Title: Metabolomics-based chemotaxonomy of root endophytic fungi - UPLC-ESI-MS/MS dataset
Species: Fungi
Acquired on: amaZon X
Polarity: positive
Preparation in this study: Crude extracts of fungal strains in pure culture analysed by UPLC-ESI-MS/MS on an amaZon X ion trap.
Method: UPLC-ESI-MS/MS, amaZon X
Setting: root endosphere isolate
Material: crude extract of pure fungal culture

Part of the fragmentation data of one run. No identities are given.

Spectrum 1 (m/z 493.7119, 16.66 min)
{243.2147, 9}
{244.1982, 5}
{261.1916, 21}
{262.1767, 7}
{269.0823, 15}
{279.1735, 17}
{381.2265, 100}
{382.1980, 23}
{475.4061, 64}
{476.3796, 20}

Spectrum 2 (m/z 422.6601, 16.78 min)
{134.0908, 36}
{148.1066, 14}
{195.0795, 6}
{296.2177, 10}
{322.2153, 9}
{336.2863, 100}
{337.2657, 33}
{338.2597, 8}
{350.2590, 7}
{351.2272, 7}

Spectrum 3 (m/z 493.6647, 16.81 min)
{200.0457, 5}
{206.1972, 4}
{226.8030, 5}
{243.1467, 19}
{244.0452, 7}
{261.2222, 13}
{264.2573, 23}
{265.2015, 6}
{269.0737, 7}
{279.1562, 4}
{313.1996, 4}
{335.2556, 6}
{344.0654, 7}
{352.2017, 6}
{353.1755, 5}
{381.2525, 100}
{382.1458, 14}
{421.1728, 10}
{433.4573, 6}
{445.9523, 8}
{449.3976, 12}
{463.2899, 7}
{465.2092, 5}
{467.6759, 4}
{474.3840, 10}
{475.3468, 44}
{476.3496, 8}
{476.5679, 7}

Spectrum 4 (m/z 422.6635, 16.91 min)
{134.0966, 22}
{148.1019, 11}
{296.2147, 5}
{322.2419, 11}
{336.2570, 100}
{337.2621, 37}
{338.2778, 7}
{350.2479, 7}
{351.2306, 6}

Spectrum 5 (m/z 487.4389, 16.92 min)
{161.0651, 13}
{163.0491, 17}
{177.1458, 10}
{203.0769, 25}
{229.1337, 12}
{233.1132, 13}
{235.1297, 15}
{246.1284, 11}
{259.1440, 13}
{271.2016, 26}
{273.1272, 10}
{285.1483, 18}
{289.1845, 21}
{301.1143, 14}
{305.1263, 100}
{315.0912, 12}
{362.3969, 11}
{369.1482, 12}
{375.3996, 12}
{415.1577, 12}
{429.2018, 11}
{435.4247, 16}
{441.3132, 19}
{443.1738, 11}
{467.3168, 18}
{468.2534, 14}
{470.4647, 11}
{485.3573, 22}

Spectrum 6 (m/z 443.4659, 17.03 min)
{147.0795, 8}
{174.8949, 10}
{177.0108, 12}
{233.1938, 6}
{247.1042, 6}
{260.1573, 7}
{261.0837, 100}
{262.1253, 9}
{276.2093, 7}
{283.3071, 5}
{284.2827, 6}
{306.7621, 19}
{308.8777, 6}
{311.2786, 10}
{315.2328, 10}
{327.3969, 5}
{343.2715, 6}
{344.2921, 7}
{386.2882, 18}
{396.0533, 6}
{398.1556, 10}
{399.0627, 7}
{414.2211, 6}
{423.3588, 15}
{425.2420, 12}
{426.4251, 19}
{427.2765, 8}
{441.3068, 12}

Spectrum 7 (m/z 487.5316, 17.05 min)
{160.9821, 14}
{177.0786, 14}
{188.9901, 22}
{203.0307, 11}
{204.9999, 11}
{229.0922, 9}
{239.1332, 15}
{248.1007, 12}
{257.1859, 12}
{305.1147, 100}
{306.0761, 22}
{317.1952, 18}
{385.2637, 9}
{414.1409, 9}
{415.2496, 11}
{420.7527, 13}
{428.3462, 14}
{430.3691, 11}
{437.3346, 13}
{439.2369, 11}
{441.2263, 17}
{442.2535, 21}
{467.3275, 14}
{468.4070, 25}
{469.3442, 24}
{470.3582, 11}
{471.2165, 11}
{485.3950, 30}

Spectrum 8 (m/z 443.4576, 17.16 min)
{134.0842, 9}
{170.9906, 7}
{189.0265, 8}
{198.8359, 8}
{260.1066, 11}
{261.1004, 100}
{261.9427, 8}
{271.1064, 9}
{287.1893, 8}
{301.0731, 7}
{302.1425, 8}
{306.8193, 9}
{307.9519, 7}
{308.8351, 21}
{329.2339, 12}
{351.0543, 8}
{354.1887, 9}
{377.2422, 8}
{384.0864, 9}
{397.2583, 10}
{399.2422, 11}
{402.0426, 13}
{403.1512, 7}
{409.2461, 10}
{424.3920, 13}
{425.3344, 35}
{426.3883, 12}
{441.3076, 12}

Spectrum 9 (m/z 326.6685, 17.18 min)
{184.1905, 7}
{186.1762, 100}
{187.2048, 16}
{269.1583, 5}

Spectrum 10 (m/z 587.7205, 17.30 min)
{281.1359, 23}
{335.1319, 100}
{362.4291, 16}
{383.0529, 18}
{393.1186, 72}
{398.9135, 25}
{419.3812, 20}
{445.3414, 16}
{458.3031, 17}
{461.5008, 17}
{463.3641, 19}
{472.3127, 31}
{474.2533, 26}
{475.3864, 29}
{489.2819, 19}
{498.4407, 28}
{501.3974, 18}
{529.4409, 61}
{530.2386, 34}
{530.4734, 30}
{531.4685, 45}
{541.3712, 20}
{542.3761, 39}
{543.3802, 45}
{547.4604, 22}
{560.1598, 27}
{568.5878, 17}
{569.2606, 50}

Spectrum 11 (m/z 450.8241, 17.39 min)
{134.0759, 29}
{190.1551, 64}
{191.1890, 7}
{194.0151, 7}
{210.1336, 23}
{235.0923, 8}
{239.0815, 7}
{250.1483, 10}
{251.1336, 5}
{269.3187, 4}
{306.2148, 39}
{307.1736, 8}
{308.2989, 4}
{322.2375, 100}
{323.2943, 16}
{324.2643, 6}
{338.2900, 8}
{339.2332, 6}
{375.4184, 4}
{378.2745, 17}
{379.2057, 11}
{394.3087, 10}

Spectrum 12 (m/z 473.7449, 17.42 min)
{163.0583, 35}
{175.1148, 52}
{177.0903, 47}
{180.1035, 46}
{191.0647, 51}
{237.1782, 27}
{259.1615, 26}
{305.0856, 100}
{306.0639, 34}
{313.1678, 28}
{315.1167, 26}
{318.1865, 44}
{321.1660, 27}
{332.2073, 91}
{345.1638, 47}
{347.0757, 29}
{358.2166, 35}
{362.2926, 49}
{423.4724, 36}
{424.4038, 62}
{425.3729, 34}
{427.3407, 47}
{428.2430, 44}
{429.1389, 52}
{453.3360, 27}
{455.4106, 82}
{456.3275, 47}
{457.3036, 59}

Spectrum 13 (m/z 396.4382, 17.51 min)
{130.1568, 78}
{131.1671, 6}
{134.1115, 10}
{142.8609, 5}
{284.2796, 14}
{311.0883, 8}
{322.2041, 7}
{323.3026, 5}
{327.0134, 6}
{340.3843, 100}
{394.3513, 7}

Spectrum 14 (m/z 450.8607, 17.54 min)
{133.9977, 26}
{134.1627, 11}
{149.0270, 11}
{190.1291, 59}
{239.1152, 21}
{283.1312, 16}
{289.2400, 12}
{306.1592, 32}
{307.2032, 14}
{310.1843, 12}
{312.3720, 100}
{322.2214, 46}
{326.1615, 13}
{337.1359, 21}
{344.1975, 11}
{350.2195, 14}
{378.3568, 28}
{379.2554, 24}
{380.7978, 11}
{381.0837, 12}
{394.3502, 11}
{399.3457, 35}
{400.3676, 16}
{401.4829, 40}
{402.4003, 14}
{431.3664, 17}
{432.3363, 29}
{433.2766, 13}

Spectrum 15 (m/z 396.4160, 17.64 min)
{130.1528, 56}
{133.0680, 7}
{134.1059, 100}
{135.1716, 9}
{142.9496, 11}
{252.1100, 9}
{282.1734, 6}
{284.2675, 9}
{297.1035, 6}
{308.1166, 6}
{311.0968, 18}
{322.2592, 18}
{323.2431, 49}
{324.2142, 8}
{326.8042, 6}
{327.0833, 8}
{333.2405, 5}
{338.2169, 6}
{340.3536, 76}
{341.3684, 27}
{349.1145, 11}
{350.0391, 7}
{376.8455, 11}
{377.2428, 35}
{378.2168, 9}
{379.2022, 8}
{380.3029, 5}
{394.3121, 62}

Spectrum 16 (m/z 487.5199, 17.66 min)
{160.9952, 14}
{163.0499, 12}
{175.1059, 19}
{177.1649, 9}
{189.0910, 24}
{190.9681, 11}
{203.0478, 23}
{229.1674, 15}
{231.1544, 13}
{273.2914, 14}
{289.0586, 12}
{305.0898, 100}
{344.1367, 11}
{346.1523, 10}
{371.1724, 11}
{427.3692, 14}
{429.3224, 16}
{431.0756, 10}
{431.4718, 11}
{438.3405, 12}
{441.3516, 38}
{443.0776, 11}
{447.2562, 13}
{467.3829, 24}
{468.3756, 14}
{469.3595, 25}
{470.3994, 20}
{485.3078, 25}

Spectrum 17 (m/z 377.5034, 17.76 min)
{155.0593, 14}
{159.1049, 10}
{183.0821, 16}
{195.0757, 17}
{197.1187, 13}
{209.0442, 8}
{213.0953, 10}
{223.0947, 9}
{227.1003, 8}
{237.1987, 10}
{251.1686, 36}
{253.1409, 30}
{265.1198, 10}
{267.1477, 8}
{269.1959, 16}
{283.2303, 33}
{293.1950, 100}
{294.1737, 12}
{297.2257, 23}
{307.2138, 30}
{308.7509, 22}
{311.2575, 11}
{321.2498, 8}
{322.2526, 11}
{335.1561, 10}
{335.2934, 9}
{336.2592, 9}
{358.2885, 9}

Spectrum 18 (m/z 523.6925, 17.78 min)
{194.1158, 33}
{248.0218, 16}
{265.1999, 16}
{269.1786, 14}
{270.3369, 23}
{276.2092, 22}
{283.1117, 46}
{298.2220, 17}
{306.7715, 19}
{308.7636, 17}
{326.1758, 23}
{330.7927, 25}
{388.8728, 19}
{406.3201, 18}
{433.2481, 14}
{445.1033, 13}
{455.6975, 20}
{456.7641, 26}
{471.4286, 32}
{478.1800, 15}
{483.9306, 19}
{494.4033, 22}
{500.6564, 15}
{502.4220, 25}
{504.4155, 40}
{504.9998, 18}
{505.4611, 25}
{506.4688, 100}

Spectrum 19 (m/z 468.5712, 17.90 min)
{299.1848, 42}
{300.2150, 35}
{317.2511, 21}
{320.2220, 20}
{327.1564, 45}
{328.1350, 20}
{335.0986, 46}
{336.1773, 20}
{337.1234, 100}
{338.1034, 39}
{339.1540, 80}
{341.1768, 40}
{370.1210, 21}
{384.1636, 37}
{392.1974, 48}
{399.2791, 29}
{405.2460, 22}
{412.2311, 19}
{412.7569, 22}
{418.7743, 24}
{419.1783, 24}
{420.2059, 38}
{426.2586, 67}
{426.7674, 20}
{432.8056, 38}
{433.2765, 44}
{433.7215, 29}
{440.2946, 27}

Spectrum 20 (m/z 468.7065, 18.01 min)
{299.2402, 89}
{299.7510, 43}
{300.1633, 38}
{327.1781, 54}
{327.7131, 34}
{328.2101, 33}
{335.1256, 79}
{336.2063, 28}
{337.1586, 100}
{338.1420, 49}
{339.1829, 88}
{341.0807, 40}
{383.2697, 26}
{392.2811, 27}
{399.2803, 26}
{413.3058, 40}
{419.2566, 65}
{419.6984, 31}
{420.2523, 44}
{426.2562, 52}
{427.2565, 31}
{432.7278, 42}
{433.2482, 83}
{433.7169, 42}
{434.2823, 29}
{440.2894, 33}
{440.7640, 32}
{447.2938, 29}

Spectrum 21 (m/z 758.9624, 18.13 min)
{339.1632, 43}
{419.1469, 43}
{454.5542, 40}
{475.0566, 61}
{476.1190, 48}
{480.5879, 40}
{501.0717, 40}
{501.2616, 58}
{503.5545, 40}
{573.3699, 54}
{599.4376, 39}
{602.3983, 45}
{604.6472, 50}
{628.6014, 38}
{684.7411, 46}
{700.4263, 37}
{710.4416, 46}
{711.5244, 53}
{715.4941, 78}
{717.7424, 46}
{735.1101, 47}
{738.1414, 52}
{738.5227, 71}
{741.5488, 100}
{748.0960, 57}
{750.6469, 61}
{754.7302, 63}
{755.2762, 59}

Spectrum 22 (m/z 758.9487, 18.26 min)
{473.1790, 71}
{477.3026, 47}
{486.0634, 39}
{573.1855, 44}
{573.5778, 54}
{622.5852, 47}
{627.9785, 52}
{665.2200, 43}
{669.8349, 40}
{699.1748, 54}
{700.9243, 63}
{701.6927, 46}
{713.4787, 64}
{716.5286, 55}
{717.5156, 48}
{719.4614, 42}
{721.5445, 60}
{736.1514, 79}
{737.6782, 39}
{738.6428, 100}
{739.2339, 92}
{739.5397, 78}
{740.5448, 39}
{741.7592, 41}
{749.3750, 87}
{751.8696, 66}
{753.2645, 50}
{753.4708, 59}

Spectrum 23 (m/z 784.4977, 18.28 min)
{425.4890, 22}
{427.1156, 27}
{502.3879, 22}
{503.2721, 28}
{529.3358, 26}
{545.2764, 20}
{598.4351, 100}
{599.2845, 32}
{646.5512, 27}
{655.8979, 28}
{672.3432, 20}
{711.3056, 23}
{721.4106, 29}
{722.4290, 84}
{723.3966, 50}
{736.7955, 21}
{746.9926, 28}
{761.0834, 22}
{763.2190, 58}
{763.6149, 26}
{764.0277, 49}
{764.4168, 25}
{765.5552, 34}
{765.7180, 31}
{767.5690, 27}
{778.7554, 20}
{781.2997, 31}
{781.5995, 32}

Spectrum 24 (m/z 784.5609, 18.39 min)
{477.3355, 31}
{499.2784, 35}
{502.2123, 33}
{505.5250, 33}
{512.9407, 37}
{528.4028, 36}
{597.4493, 49}
{598.5626, 43}
{599.4324, 58}
{647.0881, 44}
{655.2771, 33}
{722.5067, 100}
{723.3679, 62}
{734.5921, 33}
{735.1904, 32}
{735.5480, 46}
{738.3363, 63}
{739.7435, 37}
{744.6275, 36}
{746.8449, 33}
{761.6782, 52}
{763.5558, 59}
{763.8571, 40}
{765.4374, 51}
{765.7626, 39}
{766.4940, 50}
{767.0240, 32}
{772.9708, 40}

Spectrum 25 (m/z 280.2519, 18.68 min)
{120.0675, 5}
{138.0254, 4}
{148.0294, 4}
{150.1073, 7}
{152.0867, 4}
{153.0186, 11}
{168.0157, 4}
{178.0663, 4}
{180.0403, 100}
{181.0034, 5}
{182.0805, 10}
{230.0538, 6}
{243.1554, 6}
{245.0916, 5}
{248.0311, 5}
{252.0342, 9}
{258.0291, 8}
{262.1294, 7}
{275.9070, 7}
{276.2789, 8}
{276.8177, 11}

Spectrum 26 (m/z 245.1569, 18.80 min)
{120.0637, 23}
{170.9115, 8}
{172.9281, 100}
{173.9906, 5}
{186.1586, 7}
{198.9493, 4}
{200.8966, 5}
{201.9083, 5}
{213.8993, 4}
{215.0450, 7}
{216.9580, 9}
{217.2004, 18}
{221.0909, 5}

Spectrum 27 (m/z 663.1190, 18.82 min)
{334.0765, 8}
{336.1489, 39}
{337.1681, 8}
{449.2560, 16}
{495.2639, 36}
{496.2047, 15}
{549.2637, 43}
{550.3157, 15}
{551.2777, 100}
{552.2911, 47}
{562.2164, 7}
{592.5450, 9}
{604.8932, 7}
{605.5728, 6}
{606.6268, 7}
{607.2955, 89}
{608.3746, 23}
{616.2648, 6}
{616.5375, 9}
{616.9450, 12}
{617.8331, 6}
{638.0088, 8}
{638.8550, 13}
{639.6070, 6}
{643.6823, 6}
{644.2783, 9}
{647.3053, 16}
{653.0730, 6}

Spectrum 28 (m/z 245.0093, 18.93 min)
{120.1051, 42}
{170.9767, 7}
{172.9584, 100}
{193.9590, 6}
{196.9616, 6}
{201.1407, 7}
{201.8795, 6}
{202.9590, 6}
{215.1691, 19}
{217.0412, 28}
{219.8037, 8}
{219.9931, 7}
{221.7946, 5}
{222.9044, 7}
{243.0050, 8}

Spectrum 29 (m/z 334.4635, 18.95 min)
{151.9431, 22}
{173.0045, 23}
{174.0989, 22}
{187.9911, 23}
{201.9751, 32}
{209.9709, 62}
{212.0162, 51}
{223.9365, 33}
{224.8961, 23}
{225.9916, 37}
{235.0171, 26}
{237.0089, 24}
{238.0247, 76}
{252.0143, 31}
{259.2728, 23}
{264.0634, 39}
{270.0388, 25}
{276.0724, 27}
{278.0189, 62}
{284.0105, 23}
{285.0911, 38}
{286.1125, 38}
{289.9277, 25}
{304.0400, 25}
{311.2211, 33}
{316.1228, 100}
{328.1462, 48}
{330.8949, 23}

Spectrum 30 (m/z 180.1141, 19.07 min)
{153.1117, 12}
{158.9007, 13}
{159.8884, 100}
{160.9363, 18}
{165.9743, 10}
{171.0263, 11}
{177.9104, 21}

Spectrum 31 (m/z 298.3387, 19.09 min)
{153.0362, 5}
{180.0412, 74}
{181.0199, 6}
{182.0148, 6}
{280.0415, 100}
{281.0602, 15}

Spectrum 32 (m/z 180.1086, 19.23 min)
{153.0463, 13}
{158.8973, 9}
{159.8920, 100}
{177.8897, 20}

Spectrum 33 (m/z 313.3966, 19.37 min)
{109.1235, 100}
{111.1040, 16}
{121.1159, 34}
{123.1666, 79}
{124.0218, 32}
{127.1517, 20}
{135.0022, 29}
{153.0532, 22}
{201.2343, 24}
{204.9629, 15}
{237.2156, 50}
{239.0427, 57}
{240.1304, 29}
{254.0842, 17}
{257.1663, 72}
{270.0539, 16}
{286.1779, 15}
{288.7932, 26}
{290.8033, 15}
{291.2413, 15}
{294.1372, 26}
{295.1638, 38}
{296.2994, 76}
{306.3342, 19}
{306.7723, 29}
